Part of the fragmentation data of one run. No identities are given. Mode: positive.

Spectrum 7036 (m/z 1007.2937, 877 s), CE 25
VERY STRONG [> 60 %]:
733.6326; 102.1295; 168.0337; 316.0083; 475.6776; 396.4045
STRONG [25–60 %]:
199.2105

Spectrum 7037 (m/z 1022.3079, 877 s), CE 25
VERY STRONG [> 60 %]:
301.5639; 301.5240; 87.6438
STRONG [25–60 %]:
540.7433; 143.7500; 95.5776; 75.3310; 187.1687; 202.3343; 110.0560

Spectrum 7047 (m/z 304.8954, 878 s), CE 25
VERY STRONG [> 60 %]:
90.9776
MEDIUM [5–25 %]:
236.9077
WEAK [≤ 5 %]:
164.9208; 80.9492; 148.9728

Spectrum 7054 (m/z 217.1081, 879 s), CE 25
VERY STRONG [> 60 %]:
80.9488; 217.1066
STRONG [25–60 %]:
173.0816; 155.0709; 90.9775
MEDIUM [5–25 %]:
111.0447; 143.0708; 129.0548; 199.0964
WEAK [≤ 5 %]:
89.0602; 133.1015; 161.1324; 125.0604; 101.0602; 119.0865; 81.0705; 147.1167; 115.0758

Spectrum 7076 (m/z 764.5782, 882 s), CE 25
VERY STRONG [> 60 %]:
102.1286
WEAK [≤ 5 %]:
696.8881; 422.1337; 464.1452; 107.0837

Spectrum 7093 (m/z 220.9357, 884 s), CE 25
VERY STRONG [> 60 %]:
90.9776
WEAK [≤ 5 %]:
203.1795; 161.1333; 203.1085; 161.0971; 81.0709; 168.0400; 121.1020; 175.1126

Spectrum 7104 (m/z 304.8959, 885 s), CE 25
VERY STRONG [> 60 %]:
90.9776
MEDIUM [5–25 %]:
236.9083
WEAK [≤ 5 %]:
80.9488; 158.9649; 249.0455; 185.0817

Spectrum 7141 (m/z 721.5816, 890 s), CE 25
VERY STRONG [> 60 %]:
397.2760; 721.5810
MEDIUM [5–25 %]:
347.2942; 397.3337
WEAK [≤ 5 %]:
165.8132; 232.2461

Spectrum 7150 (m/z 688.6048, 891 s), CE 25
VERY STRONG [> 60 %]:
688.6016
STRONG [25–60 %]:
102.1288; 133.0871; 89.0608
MEDIUM [5–25 %]:
209.0275; 517.8158; 408.7299; 110.9112; 210.1008

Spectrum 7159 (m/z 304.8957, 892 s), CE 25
VERY STRONG [> 60 %]:
90.9775
MEDIUM [5–25 %]:
236.9083
WEAK [≤ 5 %]:
80.9488; 89.8885

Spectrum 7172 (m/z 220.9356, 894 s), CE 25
VERY STRONG [> 60 %]:
90.9776
WEAK [≤ 5 %]:
175.1128; 203.1078; 203.1804; 175.1492; 161.0967; 203.1450; 144.8767; 133.1011; 119.0866

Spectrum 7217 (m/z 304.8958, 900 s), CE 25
VERY STRONG [> 60 %]:
90.9776
MEDIUM [5–25 %]:
236.9081
WEAK [≤ 5 %]:
80.9487; 158.9650; 163.1153; 82.9594; 214.1499

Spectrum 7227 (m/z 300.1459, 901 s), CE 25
VERY STRONG [> 60 %]:
300.1456
WEAK [≤ 5 %]:
89.0609; 265.1821; 265.2157; 75.0342; 106.0644; 127.9603; 161.1562

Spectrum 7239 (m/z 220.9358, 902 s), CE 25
VERY STRONG [> 60 %]:
90.9776
WEAK [≤ 5 %]:
203.1081; 203.1795; 121.1029; 95.0865; 203.1427; 175.1128; 161.0967; 119.0864; 163.0254; 111.0457; 79.0551

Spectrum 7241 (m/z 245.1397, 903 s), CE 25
VERY STRONG [> 60 %]:
245.1383; 189.1132; 125.0968
STRONG [25–60 %]:
97.1022; 83.0866
MEDIUM [5–25 %]:
227.1289; 107.0865; 133.1024; 203.1288; 143.0714; 185.0818; 129.0551; 147.1172; 171.1025; 81.0709; 175.0970; 135.0812; 161.1339

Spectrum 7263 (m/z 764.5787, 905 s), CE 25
VERY STRONG [> 60 %]:
102.1286
WEAK [≤ 5 %]:
110.9282; 438.6893; 133.1578; 563.3174; 310.1288; 509.6059

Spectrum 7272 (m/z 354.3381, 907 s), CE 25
VERY STRONG [> 60 %]:
354.3376
STRONG [25–60 %]:
309.2798
MEDIUM [5–25 %]:
90.0927; 325.8744; 90.9779; 80.9486; 341.0061; 93.9432; 136.9006
WEAK [≤ 5 %]:
91.0010; 88.0677

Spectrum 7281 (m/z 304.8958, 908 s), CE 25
VERY STRONG [> 60 %]:
90.9776
MEDIUM [5–25 %]:
236.9085
WEAK [≤ 5 %]:
80.9491; 229.9797

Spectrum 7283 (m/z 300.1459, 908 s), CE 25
VERY STRONG [> 60 %]:
300.1458
WEAK [≤ 5 %]:
89.0607; 133.0865; 265.1818; 283.1863; 75.0344; 265.2182; 80.9490; 190.1700

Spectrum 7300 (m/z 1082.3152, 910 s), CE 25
VERY STRONG [> 60 %]:
301.5461
MEDIUM [5–25 %]:
122.5827; 79.2246; 84.9022; 87.1596; 347.2463

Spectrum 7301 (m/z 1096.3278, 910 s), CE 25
VERY STRONG [> 60 %]:
301.5323; 226.6143
STRONG [25–60 %]:
164.4284; 267.0275; 121.3597; 117.9327; 115.5803

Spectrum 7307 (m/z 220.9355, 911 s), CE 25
VERY STRONG [> 60 %]:
90.9776
MEDIUM [5–25 %]:
175.1132
WEAK [≤ 5 %]:
203.1799; 203.1434; 203.1076; 133.1022; 95.0866; 161.1328; 165.0548; 161.0972; 119.0862; 105.0707; 152.1620; 110.0717

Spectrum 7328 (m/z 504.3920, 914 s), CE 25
VERY STRONG [> 60 %]:
469.3547
STRONG [25–60 %]:
313.2747; 213.1125; 231.1243
MEDIUM [5–25 %]:
80.9487; 341.2682; 144.8887

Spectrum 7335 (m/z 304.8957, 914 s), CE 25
VERY STRONG [> 60 %]:
90.9776
MEDIUM [5–25 %]:
236.9091; 80.9487
WEAK [≤ 5 %]:
287.1668; 168.0364; 199.9896

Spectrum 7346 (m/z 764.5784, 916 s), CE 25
VERY STRONG [> 60 %]:
102.1286
WEAK [≤ 5 %]:
168.0339; 472.9706; 298.1031; 97.1340

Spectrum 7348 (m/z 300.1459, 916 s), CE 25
VERY STRONG [> 60 %]:
300.1457
WEAK [≤ 5 %]:
89.0605; 265.1817; 133.0860; 247.1734; 95.0863; 265.2173; 106.0660; 110.9310; 216.9493; 150.9959

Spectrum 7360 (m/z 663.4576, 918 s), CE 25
VERY STRONG [> 60 %]:
495.2675; 551.3301
STRONG [25–60 %]:
607.3939
MEDIUM [5–25 %]:
439.2030; 663.4535
WEAK [≤ 5 %]:
227.9697; 495.3509; 372.8568; 168.0440; 79.0772; 90.9778; 495.2059

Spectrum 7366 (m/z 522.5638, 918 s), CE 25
VERY STRONG [> 60 %]:
522.5630
WEAK [≤ 5 %]:
130.6349; 90.9774

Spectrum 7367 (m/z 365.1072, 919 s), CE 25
VERY STRONG [> 60 %]:
365.1057
WEAK [≤ 5 %]:
203.0526; 90.9773; 207.2003; 80.9484

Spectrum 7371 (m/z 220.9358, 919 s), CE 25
VERY STRONG [> 60 %]:
90.9776
MEDIUM [5–25 %]:
203.1075
WEAK [≤ 5 %]:
161.0972; 147.1180; 175.1124; 81.0708; 136.9538; 133.1015; 179.1064; 107.0864; 179.0008; 150.9804; 116.1175

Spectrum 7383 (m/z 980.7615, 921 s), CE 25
VERY STRONG [> 60 %]:
291.2328
STRONG [25–60 %]:
655.4958
MEDIUM [5–25 %]:
347.2591; 963.7290; 299.0610; 359.0311
WEAK [≤ 5 %]:
235.1700; 329.2482; 165.1285; 239.0963; 355.0707; 291.1945; 429.0889

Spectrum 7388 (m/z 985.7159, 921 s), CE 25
VERY STRONG [> 60 %]:
985.7147
MEDIUM [5–25 %]:
677.4787; 291.2328
WEAK [≤ 5 %]:
347.2598; 331.2260; 655.4968; 329.2500; 88.1129; 104.0237; 378.4543; 415.1618

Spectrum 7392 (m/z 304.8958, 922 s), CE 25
VERY STRONG [> 60 %]:
90.9776
MEDIUM [5–25 %]:
236.9078
WEAK [≤ 5 %]:
154.0632; 80.9491; 175.1975; 98.8855

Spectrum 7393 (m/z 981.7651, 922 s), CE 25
VERY STRONG [> 60 %]:
291.2330
STRONG [25–60 %]:
292.2364
MEDIUM [5–25 %]:
656.5017; 347.2603; 655.4978; 964.7261; 299.0617; 348.2639; 165.1278
WEAK [≤ 5 %]:
235.1703; 329.2488; 359.0284; 291.2706; 225.0439; 356.0709; 300.0633; 110.9282; 293.2250

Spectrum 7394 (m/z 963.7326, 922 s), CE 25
VERY STRONG [> 60 %]:
291.2330
MEDIUM [5–25 %]:
347.2596; 655.4955; 165.1282
WEAK [≤ 5 %]:
329.2485; 235.1695; 291.2607; 963.7342

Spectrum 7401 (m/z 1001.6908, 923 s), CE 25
VERY STRONG [> 60 %]:
1001.6932
MEDIUM [5–25 %]:
549.3163; 741.7477; 838.2994; 96.0361; 294.9369; 498.3499

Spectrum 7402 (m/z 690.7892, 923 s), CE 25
VERY STRONG [> 60 %]:
690.7876
WEAK [≤ 5 %]:
76.7520

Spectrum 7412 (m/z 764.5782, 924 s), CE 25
VERY STRONG [> 60 %]:
102.1286
WEAK [≤ 5 %]:
301.5436; 229.5443; 264.4055; 111.0670; 127.6926; 323.2006; 78.6689

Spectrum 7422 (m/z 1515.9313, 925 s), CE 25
VERY STRONG [> 60 %]:
899.4219; 1515.9308
MEDIUM [5–25 %]:
597.1993; 1235.6854; 619.1813; 1213.7048; 797.4775; 877.4416
WEAK [≤ 5 %]:
461.2080; 599.5084; 99.9330; 300.9247; 278.9432; 168.4341; 228.5300; 917.4303

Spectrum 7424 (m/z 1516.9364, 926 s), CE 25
VERY STRONG [> 60 %]:
899.4221
STRONG [25–60 %]:
900.4261; 1516.9280; 597.1998
MEDIUM [5–25 %]:
619.1807; 1235.6880; 461.2060; 1213.7130; 797.4738; 278.9424; 877.4423
WEAK [≤ 5 %]:
1236.6761; 300.9240; 917.4392; 1214.7208; 99.9330; 598.2050; 620.1855

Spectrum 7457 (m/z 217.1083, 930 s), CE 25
VERY STRONG [> 60 %]:
80.9488; 217.1069
STRONG [25–60 %]:
173.0817; 155.0709; 90.9775
MEDIUM [5–25 %]:
111.0450; 143.0710; 129.0553; 161.0815; 199.0973; 133.1015; 161.1330
WEAK [≤ 5 %]:
135.1178; 97.0656; 101.0605; 89.0605; 147.1170; 83.0499

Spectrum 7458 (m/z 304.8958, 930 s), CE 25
VERY STRONG [> 60 %]:
90.9776
MEDIUM [5–25 %]:
236.9074; 80.9488
WEAK [≤ 5 %]:
110.9349; 114.0035

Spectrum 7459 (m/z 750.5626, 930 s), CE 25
VERY STRONG [> 60 %]:
88.1130
WEAK [≤ 5 %]:
102.1285; 435.4462; 491.5179

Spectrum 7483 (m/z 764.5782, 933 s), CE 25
VERY STRONG [> 60 %]:
102.1285
MEDIUM [5–25 %]:
491.4096; 467.4131; 575.5043; 465.3976
WEAK [≤ 5 %]:
603.5366; 110.9303; 95.0867; 493.4276; 682.3970; 225.7398; 463.5096

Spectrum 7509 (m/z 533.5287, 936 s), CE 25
VERY STRONG [> 60 %]:
533.5282
WEAK [≤ 5 %]:
133.3761

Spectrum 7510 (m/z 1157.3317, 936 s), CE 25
VERY STRONG [> 60 %]:
262.9449; 397.9059; 376.0923; 203.0822

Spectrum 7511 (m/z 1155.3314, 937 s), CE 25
VERY STRONG [> 60 %]:
468.0603; 318.2993; 222.8494; 482.3375; 99.9722; 970.8179; 310.0654; 85.1173

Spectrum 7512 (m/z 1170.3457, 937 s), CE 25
VERY STRONG [> 60 %]:
1100.0580; 582.8278; 507.6596; 110.9310; 1164.8586

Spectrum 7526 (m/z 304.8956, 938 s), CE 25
VERY STRONG [> 60 %]:
90.9776
MEDIUM [5–25 %]:
236.9080; 80.9489
WEAK [≤ 5 %]:
137.0950; 299.1509; 110.9374; 256.9483

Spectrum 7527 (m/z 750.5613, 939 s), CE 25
VERY STRONG [> 60 %]:
88.1130
WEAK [≤ 5 %]:
114.1296; 92.4962; 275.3971; 180.6803

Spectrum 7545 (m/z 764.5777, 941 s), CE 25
VERY STRONG [> 60 %]:
102.1286
WEAK [≤ 5 %]:
463.9480; 196.9666; 559.3944; 453.0498; 156.9962

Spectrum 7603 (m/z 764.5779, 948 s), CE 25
VERY STRONG [> 60 %]:
102.1286
WEAK [≤ 5 %]:
229.3350

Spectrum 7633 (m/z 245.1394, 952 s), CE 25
VERY STRONG [> 60 %]:
245.1388; 189.1133; 125.0969
STRONG [25–60 %]:
97.1019
MEDIUM [5–25 %]:
83.0864; 107.0861; 227.1285; 147.1174; 133.1018; 119.0869; 111.0811; 171.1023; 95.0866; 161.1329; 175.1491; 81.0708; 135.0809; 143.0710

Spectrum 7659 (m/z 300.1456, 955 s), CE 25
VERY STRONG [> 60 %]:
300.1454
WEAK [≤ 5 %]:
133.0862; 89.0606; 265.1820; 81.0706; 265.2167; 75.0345; 108.9097; 80.9482; 75.0385

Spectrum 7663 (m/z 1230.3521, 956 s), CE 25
VERY STRONG [> 60 %]:
110.9347; 484.5896; 830.9781; 487.8822; 544.9539; 679.9213; 181.9877; 168.9488; 284.8565

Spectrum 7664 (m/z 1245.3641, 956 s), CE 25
VERY STRONG [> 60 %]:
1132.9723; 197.2138; 457.1227; 853.0917; 921.1525; 229.9568; 408.6648; 128.0686; 403.1460

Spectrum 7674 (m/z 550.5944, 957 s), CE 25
VERY STRONG [> 60 %]:
550.5938
WEAK [≤ 5 %]:
137.6421; 298.3101

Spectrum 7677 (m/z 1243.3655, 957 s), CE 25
VERY STRONG [> 60 %]:
168.0257; 1115.0499; 365.3967; 432.9105; 238.0582

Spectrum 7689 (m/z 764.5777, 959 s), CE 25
VERY STRONG [> 60 %]:
102.1286
WEAK [≤ 5 %]:
230.0448; 110.9199; 575.4966; 230.0676; 472.0878

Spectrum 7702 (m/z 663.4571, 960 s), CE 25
VERY STRONG [> 60 %]:
495.2674; 551.3311
STRONG [25–60 %]:
607.3948
MEDIUM [5–25 %]:
439.2059; 663.4568
WEAK [≤ 5 %]:
551.2393; 110.9259; 256.0526; 542.9472; 415.2177; 458.5489; 425.7786; 201.1631; 150.0768

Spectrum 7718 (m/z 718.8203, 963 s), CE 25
VERY STRONG [> 60 %]:
718.8192
WEAK [≤ 5 %]:
79.8665; 179.6959; 79.8724

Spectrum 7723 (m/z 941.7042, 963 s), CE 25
VERY STRONG [> 60 %]:
941.6981
MEDIUM [5–25 %]:
301.5407; 258.6340; 80.6360; 96.0305; 313.3299; 157.6398

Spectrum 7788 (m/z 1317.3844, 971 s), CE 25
VERY STRONG [> 60 %]:
177.7885; 301.9991; 182.1217; 800.1917; 442.0749; 413.0280; 322.3484

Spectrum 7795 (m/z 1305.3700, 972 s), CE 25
VERY STRONG [> 60 %]:
864.4708; 583.1434; 745.3608; 371.0781

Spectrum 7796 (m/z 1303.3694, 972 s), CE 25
VERY STRONG [> 60 %]:
332.9736; 144.8843; 267.8119; 261.7811

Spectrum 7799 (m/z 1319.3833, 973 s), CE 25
VERY STRONG [> 60 %]:
301.5421
STRONG [25–60 %]:
302.8029; 839.2729; 98.3463; 288.2146

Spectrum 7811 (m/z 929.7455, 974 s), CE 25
VERY STRONG [> 60 %]:
771.6142; 929.7482
STRONG [25–60 %]:
787.6105; 883.7429
MEDIUM [5–25 %]:
599.5037; 727.5847; 461.3629; 487.3805; 671.5210; 658.5220; 741.6013; 505.3537; 449.2903; 533.3895; 559.3999; 577.5242; 531.3698; 743.6245

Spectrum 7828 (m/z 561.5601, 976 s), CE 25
VERY STRONG [> 60 %]:
561.5599
WEAK [≤ 5 %]:
140.3839

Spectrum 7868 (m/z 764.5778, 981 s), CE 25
VERY STRONG [> 60 %]:
102.1286

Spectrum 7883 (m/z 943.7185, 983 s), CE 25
VERY STRONG [> 60 %]:
943.7174
MEDIUM [5–25 %]:
875.7038; 873.4048
WEAK [≤ 5 %]:
88.1133; 842.2026

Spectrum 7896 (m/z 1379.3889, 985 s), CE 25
VERY STRONG [> 60 %]:
724.0591; 941.8124; 1325.0958; 128.0246; 302.3579; 471.4541; 126.8790; 284.8764

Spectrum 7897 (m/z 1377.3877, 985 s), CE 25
VERY STRONG [> 60 %]:
301.5397
STRONG [25–60 %]:
110.9289; 92.4558; 163.1911

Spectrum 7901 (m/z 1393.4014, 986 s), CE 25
VERY STRONG [> 60 %]:
79.9825; 232.1359; 919.9472; 100.0009; 232.1656

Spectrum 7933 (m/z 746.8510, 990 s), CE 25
VERY STRONG [> 60 %]:
746.8504
WEAK [≤ 5 %]:
82.9809; 82.9872

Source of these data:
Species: Mus musculus
Acquired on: Thermo Q Exactive Plus Orbitrap
Sample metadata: material: liver; method: positive mode, reversed phase C18; treatment: normal diet; time: 16 weeks; genotype: wild type; chromatography: Reversed phase; ACQUITY UPLC CSH C18 (100 x 2.1mm,1.7um)
Title: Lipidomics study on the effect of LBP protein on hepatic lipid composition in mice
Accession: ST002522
